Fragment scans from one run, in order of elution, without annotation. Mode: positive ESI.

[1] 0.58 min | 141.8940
(102.013 1.000); (100.954 0.386); (102.954 0.300); (100.961 0.213); (124.062 0.203); (103.960 0.159); (124.165 0.159); (60.986 0.156); (97.027 0.150); (129.059 0.141); (95.032 0.115).

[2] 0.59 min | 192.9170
(153.013 1.000); (148.073 0.679); (178.082 0.487); (135.045 0.394); (133.053 0.348); (134.066 0.331); (149.084 0.321); (152.005 0.319); (146.061 0.313); (166.085 0.313); (176.066 0.308); (91.059 0.284); (149.061 0.265); (113.966 0.237); (174.061 0.234); (163.042 0.228); (154.005 0.200); (152.073 0.199); (113.935 0.179); (148.053 0.173); (176.080 0.172); (152.084 0.161); (155.003 0.155); (167.074 0.146); (134.052 0.133); (177.077 0.132); (174.095 0.116); (168.082 0.111).

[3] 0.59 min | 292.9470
(262.143 1.000); (142.069 0.807); (193.998 0.688); (252.935 0.615); (213.039 0.559); (222.986 0.550); (166.977 0.543); (171.029 0.523); (204.953 0.486); (246.109 0.486); (247.038 0.486); (246.031 0.440); (253.035 0.440); (182.046 0.423); (158.981 0.404); (246.999 0.394); (275.042 0.386); (159.076 0.376); (275.016 0.371); (102.998 0.367); (163.047 0.367); (277.117 0.367); (258.073 0.358); (219.092 0.349); (253.953 0.330); (276.039 0.330); (204.057 0.321); (276.085 0.321).

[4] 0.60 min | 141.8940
(102.012 1.000); (124.040 0.582); (100.958 0.535); (140.037 0.373); (96.046 0.255); (103.057 0.180); (90.909 0.160); (60.986 0.160); (102.958 0.150); (60.991 0.128); (84.956 0.127); (98.961 0.118); (124.925 0.118).

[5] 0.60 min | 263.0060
(185.054 1.000); (179.972 0.724); (182.971 0.625); (246.109 0.592); (183.951 0.586); (204.950 0.577); (225.048 0.500); (204.027 0.471); (172.067 0.462); (224.975 0.452); (205.055 0.433); (166.942 0.423); (222.961 0.404); (193.005 0.394); (207.069 0.394); (139.002 0.385); (180.988 0.385); (246.959 0.375); (149.072 0.356); (193.979 0.356); (138.094 0.346); (110.950 0.327); (147.070 0.317); (166.972 0.317); (161.103 0.308); (223.024 0.308); (110.973 0.298); (124.002 0.298).

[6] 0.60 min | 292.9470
(274.112 1.000); (274.127 0.613); (208.046 0.568); (275.105 0.544); (275.041 0.470); (179.925 0.449); (273.993 0.410); (209.002 0.406); (229.961 0.386); (153.019 0.378); (207.988 0.378); (229.005 0.378); (206.037 0.363); (278.101 0.363); (277.015 0.308); (177.000 0.284); (210.972 0.284); (230.124 0.276); (126.943 0.268); (109.031 0.251); (252.075 0.244); (252.994 0.244); (233.092 0.239); (87.011 0.237); (221.991 0.237); (204.947 0.229); (232.998 0.228); (168.966 0.213).

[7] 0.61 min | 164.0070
(136.075 1.000); (147.068 0.141); (137.078 0.107); (109.057 0.092); (131.057 0.076); (146.060 0.066); (108.048 0.063); (121.075 0.062); (122.061 0.060); (109.044 0.056); (149.044 0.049); (123.067 0.045).

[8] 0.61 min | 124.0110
(109.052 1.000); (108.038 0.839); (108.047 0.812); (109.061 0.720); (110.093 0.667); (96.045 0.603); (80.086 0.526); (81.053 0.513); (80.052 0.475); (77.020 0.462); (94.066 0.436); (75.006 0.282).

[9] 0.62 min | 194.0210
(168.131 1.000); (176.071 0.511); (134.060 0.509); (153.018 0.489); (153.007 0.472); (148.070 0.444); (137.021 0.371); (164.069 0.371); (72.942 0.355); (155.036 0.332); (148.040 0.327); (113.962 0.323); (133.050 0.294); (157.003 0.262); (171.021 0.238); (176.957 0.234); (180.094 0.226); (136.990 0.209); (127.978 0.206); (181.010 0.206); (166.090 0.196); (146.061 0.194); (177.100 0.194); (129.014 0.190); (176.108 0.190); (109.991 0.165); (155.974 0.161); (152.006 0.157).

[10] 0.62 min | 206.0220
(168.025 1.000); (178.083 0.705); (71.010 0.608); (190.085 0.495); (188.076 0.461); (166.959 0.439); (146.974 0.409); (146.162 0.385); (180.068 0.372); (164.978 0.366); (146.965 0.362); (148.075 0.329); (169.011 0.321); (140.978 0.317); (153.054 0.307); (189.132 0.293); (169.045 0.278); (187.015 0.278); (168.969 0.271); (168.034 0.255); (161.081 0.252); (132.047 0.241); (179.094 0.234); (121.992 0.220); (144.028 0.220); (161.057 0.220); (114.995 0.219); (112.965 0.212).

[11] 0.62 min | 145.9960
(119.087 1.000); (88.975 0.781); (130.010 0.736); (78.997 0.731); (108.039 0.640); (130.000 0.600); (88.983 0.518); (91.059 0.473); (132.083 0.441); (102.995 0.419); (118.064 0.333); (60.982 0.279); (107.033 0.258); (134.037 0.245); (131.052 0.181); (108.047 0.147); (120.045 0.140); (131.017 0.137); (105.069 0.136).

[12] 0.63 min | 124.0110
(108.046 1.000); (109.050 0.433); (80.049 0.394); (96.075 0.222); (109.057 0.162); (77.019 0.105); (81.052 0.105); (111.062 0.101); (122.025 0.092); (97.040 0.078); (95.073 0.075); (108.017 0.071); (94.130 0.063); (122.092 0.063).

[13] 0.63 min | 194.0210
(153.013 1.000); (148.072 0.339); (181.017 0.286); (113.960 0.241); (176.069 0.229); (154.967 0.219); (171.027 0.183); (146.052 0.144); (175.038 0.134); (156.949 0.119); (157.013 0.112); (113.016 0.108); (152.004 0.104); (148.084 0.102); (155.972 0.098); (138.010 0.093); (110.996 0.089); (123.079 0.089); (176.115 0.089); (161.078 0.086); (60.984 0.083); (108.974 0.083); (180.073 0.083); (151.097 0.081); (94.960 0.079); (72.047 0.072); (155.026 0.070); (131.046 0.068).

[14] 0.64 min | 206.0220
(146.968 1.000); (167.978 0.658); (166.954 0.632); (138.961 0.604); (192.065 0.521); (110.056 0.465); (150.053 0.368); (174.023 0.368); (190.090 0.347); (188.070 0.322); (192.102 0.271); (120.954 0.250); (136.953 0.243); (160.077 0.236); (170.068 0.229); (164.106 0.215); (109.054 0.208); (164.982 0.208); (148.951 0.207); (86.059 0.201); (183.026 0.194); (146.058 0.181); (164.070 0.174); (148.967 0.173); (168.025 0.167); (191.141 0.167); (166.991 0.160); (177.081 0.146).

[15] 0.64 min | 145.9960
(130.006 1.000); (108.046 0.572); (88.979 0.528); (120.082 0.284); (103.955 0.250); (120.049 0.239); (132.060 0.206); (103.040 0.100); (100.036 0.083); (133.050 0.083); (135.061 0.083); (131.018 0.078).

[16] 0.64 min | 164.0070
(136.074 1.000); (137.077 0.153); (108.043 0.141); (146.061 0.127); (149.050 0.092); (133.025 0.091); (133.032 0.077); (148.071 0.072); (146.091 0.071); (139.989 0.069); (84.961 0.066); (122.061 0.050); (83.931 0.048); (123.062 0.048); (123.096 0.047); (93.030 0.046); (151.060 0.046); (103.002 0.045).

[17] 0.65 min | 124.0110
(108.040 1.000); (75.001 0.587); (109.052 0.355); (93.020 0.207); (80.050 0.189); (79.052 0.172); (93.032 0.163); (80.056 0.101).

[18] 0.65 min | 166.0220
(149.040 1.000); (132.082 0.870); (137.079 0.737); (136.043 0.655); (122.063 0.579); (124.079 0.439); (96.962 0.427); (123.067 0.361); (128.956 0.359); (128.945 0.289); (108.043 0.246); (84.964 0.234); (151.055 0.234); (97.970 0.222); (136.072 0.216); (87.021 0.181); (151.012 0.176); (148.044 0.164); (149.076 0.156); (94.968 0.152); (138.052 0.152); (124.041 0.140); (151.071 0.135); (147.022 0.123); (109.055 0.111); (65.041 0.105); (163.852 0.094); (150.024 0.092).

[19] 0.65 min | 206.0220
(166.962 1.000); (178.088 0.635); (167.973 0.509); (138.968 0.415); (148.082 0.395); (164.101 0.389); (160.959 0.347); (188.073 0.341); (168.020 0.330); (180.075 0.312); (126.947 0.286); (189.104 0.275); (136.985 0.270); (165.103 0.270); (192.059 0.264); (138.960 0.260); (85.027 0.246); (191.034 0.234); (120.995 0.204); (190.079 0.202); (174.080 0.185); (168.029 0.173); (160.070 0.168); (164.975 0.168); (169.046 0.168); (104.953 0.167); (184.956 0.162); (166.982 0.156).

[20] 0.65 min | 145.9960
(130.008 1.000); (78.998 0.198); (88.983 0.188); (131.089 0.148); (60.987 0.133); (86.017 0.129); (102.009 0.129); (116.015 0.111); (131.061 0.111); (103.963 0.107); (135.072 0.100); (120.075 0.089); (121.098 0.073); (106.009 0.063); (132.004 0.059).

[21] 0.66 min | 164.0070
(136.074 1.000); (108.045 0.199); (122.062 0.133); (137.075 0.121); (127.097 0.094); (136.021 0.075); (105.031 0.070); (138.050 0.055); (65.040 0.051); (147.064 0.051); (133.028 0.046); (135.034 0.045); (147.041 0.044); (85.939 0.041); (152.063 0.041).

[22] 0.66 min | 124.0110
(109.052 1.000); (122.058 0.215); (108.047 0.190); (122.029 0.187); (81.059 0.163); (108.039 0.101); (98.060 0.101); (81.070 0.086); (78.035 0.072).

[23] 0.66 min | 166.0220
(149.053 1.000); (150.057 0.923); (108.046 0.861); (149.165 0.833); (137.064 0.756); (123.071 0.722); (129.010 0.556); (97.965 0.467); (96.962 0.444); (124.108 0.444); (148.081 0.430); (107.075 0.400); (120.046 0.400); (133.087 0.400); (107.058 0.378); (128.959 0.340); (111.964 0.333); (124.073 0.300); (110.974 0.289); (148.035 0.289); (128.947 0.249); (128.045 0.233); (149.071 0.222); (127.982 0.211); (81.052 0.211); (113.960 0.200); (124.038 0.200); (93.012 0.189).

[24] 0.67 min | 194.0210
(153.010 1.000); (153.022 0.430); (154.019 0.388); (148.076 0.341); (176.109 0.327); (152.009 0.315); (157.006 0.301); (113.964 0.272); (154.990 0.247); (178.084 0.239); (154.966 0.212); (132.964 0.201); (160.081 0.197); (171.020 0.190); (156.992 0.166); (106.984 0.155); (134.061 0.145); (109.954 0.135); (121.053 0.131); (155.078 0.131); (154.054 0.128); (135.047 0.125); (179.075 0.121); (138.063 0.118); (125.020 0.114); (137.014 0.114); (126.058 0.111); (135.074 0.097).

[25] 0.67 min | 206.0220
(166.957 1.000); (190.082 0.784); (126.947 0.370); (138.963 0.359); (188.108 0.342); (146.971 0.303); (130.992 0.275); (188.071 0.260); (108.046 0.258); (154.019 0.258); (176.955 0.258); (176.069 0.249); (156.975 0.236); (168.019 0.190); (194.067 0.179); (168.958 0.174); (120.950 0.167); (162.052 0.163); (184.969 0.163); (172.993 0.157); (148.073 0.154); (147.062 0.151); (136.075 0.140); (159.023 0.140); (160.957 0.140); (149.944 0.135); (163.079 0.135); (192.105 0.135).

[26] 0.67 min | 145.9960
(130.007 1.000); (88.983 0.985); (60.985 0.366); (88.976 0.365); (103.955 0.265); (78.997 0.239); (130.019 0.182); (91.057 0.160); (120.046 0.117); (132.011 0.106); (131.009 0.095); (86.023 0.084); (117.047 0.080); (120.075 0.080); (92.058 0.079); (129.061 0.079); (86.014 0.075); (62.930 0.073); (121.072 0.069); (132.080 0.069).

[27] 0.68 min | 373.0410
(335.165 1.000); (275.039 0.249); (334.153 0.241); (226.156 0.206); (323.214 0.167); (354.238 0.147); (224.053 0.137); (237.048 0.137); (332.140 0.129); (333.157 0.119); (300.024 0.117); (340.206 0.111); (331.133 0.109); (240.918 0.107); (267.993 0.105); (95.043 0.099); (156.002 0.099); (279.137 0.091); (212.047 0.087); (243.865 0.087); (258.902 0.087); (355.042 0.087); (286.949 0.085); (302.136 0.085); (331.980 0.081); (272.034 0.077); (336.118 0.077); (313.235 0.075).

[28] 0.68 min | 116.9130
(92.048 1.000); (102.015 1.000); (90.045 0.965).

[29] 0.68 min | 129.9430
(118.054 1.000); (112.041 0.788); (61.012 0.482); (103.050 0.462); (92.050 0.270); (79.040 0.246).

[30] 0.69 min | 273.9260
(235.277 1.000); (188.910 0.815); (197.041 0.716); (144.917 0.689); (199.014 0.685); (77.038 0.659); (217.066 0.625); (206.917 0.591); (213.038 0.578); (225.067 0.557); (155.012 0.546); (142.002 0.533); (230.033 0.466); (161.981 0.432); (256.092 0.432); (154.077 0.431); (235.165 0.431); (72.937 0.409); (242.012 0.409); (121.060 0.408); (152.969 0.398); (217.086 0.398); (172.852 0.341); (155.027 0.330); (163.923 0.330); (192.971 0.330); (191.034 0.318); (236.031 0.318).

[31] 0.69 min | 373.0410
(335.166 1.000); (340.247 0.425); (331.239 0.397); (333.148 0.329); (334.152 0.306); (267.003 0.304); (213.924 0.243); (246.026 0.215); (250.921 0.203); (171.039 0.164); (244.974 0.152); (358.250 0.152); (331.985 0.143); (155.021 0.140); (155.983 0.133); (355.072 0.130); (289.101 0.127); (307.219 0.127); (153.011 0.121); (266.024 0.121); (293.807 0.115); (199.019 0.112); (310.949 0.109); (225.038 0.103); (241.141 0.103); (170.059 0.100); (236.048 0.097); (283.137 0.097).

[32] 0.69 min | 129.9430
(104.048 1.000); (103.051 0.550); (116.055 0.507); (118.059 0.417); (106.061 0.336); (116.027 0.297); (105.068 0.284).

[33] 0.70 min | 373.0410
(335.165 1.000); (333.154 0.388); (334.162 0.295); (172.930 0.213); (355.071 0.168); (296.256 0.162); (267.932 0.122); (249.074 0.107); (248.882 0.100); (265.959 0.100); (260.088 0.089); (264.970 0.083); (268.003 0.083); (294.880 0.083); (137.133 0.079); (230.056 0.073); (244.010 0.070); (249.031 0.068); (281.207 0.068); (255.203 0.066); (73.054 0.062); (326.977 0.062); (252.925 0.060); (341.218 0.060); (277.095 0.058); (199.015 0.058); (314.952 0.053); (335.018 0.053).

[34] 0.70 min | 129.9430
(106.066 1.000); (112.038 0.781); (118.048 0.735); (78.994 0.672); (93.032 0.575); (116.061 0.390); (113.977 0.308); (93.010 0.301); (103.060 0.285).

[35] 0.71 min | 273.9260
(188.904 1.000); (206.917 0.623); (235.169 0.554); (233.916 0.363); (228.049 0.270); (85.022 0.265); (191.034 0.230); (241.058 0.230); (259.077 0.191); (229.162 0.176); (137.969 0.157); (157.976 0.152); (87.005 0.137); (190.953 0.137); (213.947 0.137); (218.122 0.137); (236.006 0.137); (221.020 0.132); (245.045 0.132); (257.079 0.131); (245.027 0.128); (124.931 0.127); (224.931 0.127); (196.123 0.123); (204.954 0.123); (165.083 0.121); (187.928 0.118); (193.921 0.118).

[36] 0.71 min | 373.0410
(335.175 1.000); (332.145 0.622); (334.158 0.576); (335.158 0.504); (251.082 0.446); (333.151 0.446); (277.003 0.341); (226.037 0.336); (250.175 0.328); (305.200 0.315); (356.053 0.311); (327.028 0.282); (331.174 0.278); (355.068 0.269); (293.026 0.257); (214.993 0.248); (224.047 0.248); (249.167 0.227); (212.952 0.223); (291.201 0.223); (313.234 0.198); (333.173 0.190); (260.918 0.181); (306.195 0.170); (209.117 0.168); (223.066 0.168); (169.018 0.164); (186.035 0.164).

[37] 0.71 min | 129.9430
(86.022 1.000); (112.036 0.821); (117.060 0.303); (112.045 0.195); (104.050 0.160); (103.057 0.134).

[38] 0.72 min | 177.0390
(116.976 1.000); (106.992 0.344); (137.179 0.248); (98.962 0.243); (158.000 0.235); (120.082 0.233); (72.958 0.184); (177.043 0.182); (125.060 0.171); (120.006 0.155); (121.104 0.155); (134.058 0.126); (96.961 0.126); (72.987 0.122); (63.001 0.119); (92.070 0.112); (172.167 0.112).

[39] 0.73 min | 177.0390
(116.976 1.000); (159.026 0.359); (96.959 0.347); (146.060 0.250); (164.041 0.232); (106.995 0.225); (120.083 0.213); (84.042 0.204); (139.958 0.190); (98.962 0.181); (105.034 0.181); (159.060 0.171); (147.056 0.157); (124.015 0.148); (145.027 0.148); (123.064 0.144); (157.999 0.142); (88.978 0.134); (98.971 0.130); (121.065 0.130); (79.000 0.125); (136.078 0.119); (149.072 0.118); (77.040 0.111); (149.110 0.111); (150.098 0.111); (91.053 0.097); (63.001 0.093).

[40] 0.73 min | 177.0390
(116.975 1.000); (158.003 0.380); (150.089 0.337); (78.998 0.284); (106.995 0.267); (116.982 0.242); (158.090 0.200); (123.085 0.192); (148.073 0.183); (94.962 0.174); (164.048 0.151); (159.058 0.144); (165.077 0.133); (145.031 0.131); (149.047 0.125); (96.963 0.120); (137.018 0.113); (72.990 0.099); (159.072 0.094); (147.059 0.087); (130.003 0.078); (166.070 0.075); (128.000 0.070); (135.058 0.070); (68.052 0.064); (121.968 0.064); (68.943 0.061); (93.068 0.058).

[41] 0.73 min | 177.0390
(116.974 1.000); (106.988 0.889); (158.000 0.534); (137.994 0.486); (137.124 0.277); (78.995 0.274); (60.987 0.260); (98.962 0.251); (159.049 0.228); (146.065 0.225); (72.984 0.207); (137.969 0.198); (133.099 0.185); (95.975 0.183); (138.962 0.181); (160.070 0.176); (152.017 0.167); (164.040 0.141); (137.983 0.137); (160.036 0.128); (162.091 0.128); (133.058 0.109); (139.990 0.106); (88.985 0.101); (113.017 0.097); (130.004 0.097); (107.087 0.092); (146.096 0.092).

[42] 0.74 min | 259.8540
(133.004 1.000); (192.109 0.539); (187.108 0.275); (179.972 0.257); (160.954 0.247); (167.945 0.244); (126.037 0.235); (220.959 0.230); (224.750 0.204); (178.961 0.201); (198.034 0.193); (74.085 0.187); (243.082 0.165); (152.030 0.156); (204.952 0.156); (147.868 0.150); (74.065 0.145); (170.987 0.145); (134.007 0.142); (133.996 0.134); (118.036 0.133).

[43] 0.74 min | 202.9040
(170.938 1.000); (185.045 0.996); (188.035 0.846); (102.011 0.838); (168.921 0.781); (169.053 0.572); (156.923 0.538); (174.977 0.511); (164.982 0.493); (176.107 0.449); (188.013 0.414); (158.040 0.406); (169.184 0.397); (140.921 0.361); (159.059 0.360); (163.901 0.353); (116.962 0.300); (185.005 0.291); (135.892 0.282); (184.034 0.267); (165.011 0.256); (142.126 0.247); (169.997 0.247); (73.066 0.238); (116.975 0.238); (179.113 0.229); (156.105 0.229); (141.005 0.212).

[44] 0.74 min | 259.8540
(133.003 1.000); (239.090 0.353); (246.005 0.259); (156.959 0.230); (230.033 0.202); (204.950 0.173); (179.936 0.164); (189.088 0.164); (134.994 0.154); (133.107 0.151); (197.037 0.145); (225.070 0.136); (194.960 0.126); (142.905 0.120); (199.008 0.114); (241.082 0.114); (132.928 0.113); (198.029 0.107); (165.013 0.104); (216.058 0.101); (117.942 0.098); (81.072 0.091); (63.940 0.088); (147.078 0.088); (171.112 0.082); (215.122 0.082); (180.979 0.079); (244.097 0.079).

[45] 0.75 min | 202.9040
(170.937 1.000); (178.127 0.989); (164.982 0.978); (168.923 0.697); (140.924 0.494); (147.115 0.483); (162.995 0.482); (146.970 0.427); (162.003 0.379); (159.031 0.360); (120.909 0.348); (149.968 0.348); (171.021 0.337); (140.031 0.336); (188.947 0.303); (169.036 0.292); (187.029 0.292); (188.014 0.292); (156.922 0.280); (163.106 0.270); (180.068 0.270); (97.972 0.247); (165.991 0.247); (143.005 0.236); (106.989 0.213); (144.921 0.202); (168.948 0.202); (176.110 0.202).

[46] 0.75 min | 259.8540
(133.000 1.000); (225.032 0.414); (196.967 0.273); (204.952 0.242); (244.025 0.193); (242.033 0.191); (155.006 0.157); (243.077 0.157); (245.029 0.149); (170.972 0.137); (81.072 0.136); (165.123 0.125); (156.906 0.121); (207.178 0.121); (198.863 0.117); (176.960 0.112); (143.028 0.112); (242.100 0.100); (67.054 0.096); (159.959 0.096); (175.968 0.096); (229.161 0.096); (102.993 0.092); (107.090 0.092); (213.159 0.088); (146.014 0.088); (179.972 0.084); (229.110 0.084).

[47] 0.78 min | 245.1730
(188.909 1.000); (206.916 0.655); (227.011 0.312); (144.918 0.297); (129.035 0.293); (171.022 0.277); (107.966 0.208); (233.207 0.208); (112.874 0.205); (108.087 0.195); (203.023 0.194); (119.087 0.192); (98.132 0.186); (199.017 0.186); (84.933 0.167); (147.120 0.167); (181.006 0.167); (229.014 0.161); (110.092 0.157); (131.081 0.154); (95.049 0.151); (114.058 0.145); (167.938 0.142); (202.034 0.142); (91.053 0.139); (93.947 0.139); (143.033 0.139); (151.972 0.139).

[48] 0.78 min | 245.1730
(188.904 1.000); (144.918 0.881); (207.014 0.596); (219.112 0.559); (206.913 0.549); (161.135 0.529); (144.100 0.424); (204.919 0.412); (165.036 0.399); (206.926 0.392); (227.021 0.375); (199.024 0.345); (203.018 0.338); (139.099 0.326); (119.084 0.307); (95.090 0.295); (212.153 0.283); (164.969 0.277); (182.047 0.270); (125.021 0.252); (226.056 0.246); (67.053 0.240); (226.102 0.240); (155.027 0.227); (176.144 0.203); (175.148 0.197); (203.943 0.197); (200.056 0.191).

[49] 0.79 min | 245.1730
(188.905 1.000); (161.134 0.419); (206.913 0.417); (144.915 0.277); (144.104 0.237); (135.120 0.231); (213.118 0.228); (149.131 0.206); (101.948 0.203); (182.994 0.179); (183.022 0.176); (208.043 0.163); (184.059 0.157); (229.037 0.157); (229.111 0.142); (186.913 0.132); (234.992 0.129); (133.103 0.126); (207.018 0.111); (164.953 0.108); (230.078 0.099); (238.895 0.096); (148.017 0.086); (163.102 0.086); (108.088 0.080); (199.012 0.080); (147.117 0.077); (185.080 0.077).

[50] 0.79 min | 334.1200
(280.232 1.000); (209.960 0.695); (226.931 0.610); (241.921 0.542); (142.976 0.497); (295.999 0.407); (117.955 0.384); (275.145 0.384); (306.186 0.333); (246.305 0.299); (249.033 0.288); (72.917 0.282); (289.210 0.282); (279.825 0.277); (256.920 0.271); (135.823 0.260); (107.079 0.249); (176.955 0.249); (278.974 0.249); (167.977 0.243); (166.861 0.237); (195.210 0.237); (251.068 0.237); (169.809 0.215).

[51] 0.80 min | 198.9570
(116.977 1.000); (181.009 0.931); (158.001 0.394); (106.991 0.314); (140.954 0.284); (116.968 0.284); (122.942 0.243); (184.018 0.236); (137.016 0.212); (157.008 0.192); (142.003 0.185); (165.016 0.161); (158.965 0.158); (111.040 0.141); (174.059 0.141); (181.985 0.134); (129.015 0.130); (180.033 0.123); (159.024 0.117); (141.959 0.113); (106.070 0.110); (183.030 0.110); (113.015 0.096); (158.976 0.089); (138.990 0.089); (186.049 0.086); (140.925 0.082); (167.104 0.082).

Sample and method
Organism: Lecanicillium psalliotae
Instrument: Xevo TQ MS
Medium: coffee
Strain: H35
Project: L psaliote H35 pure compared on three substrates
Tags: Hyperparasite fungi
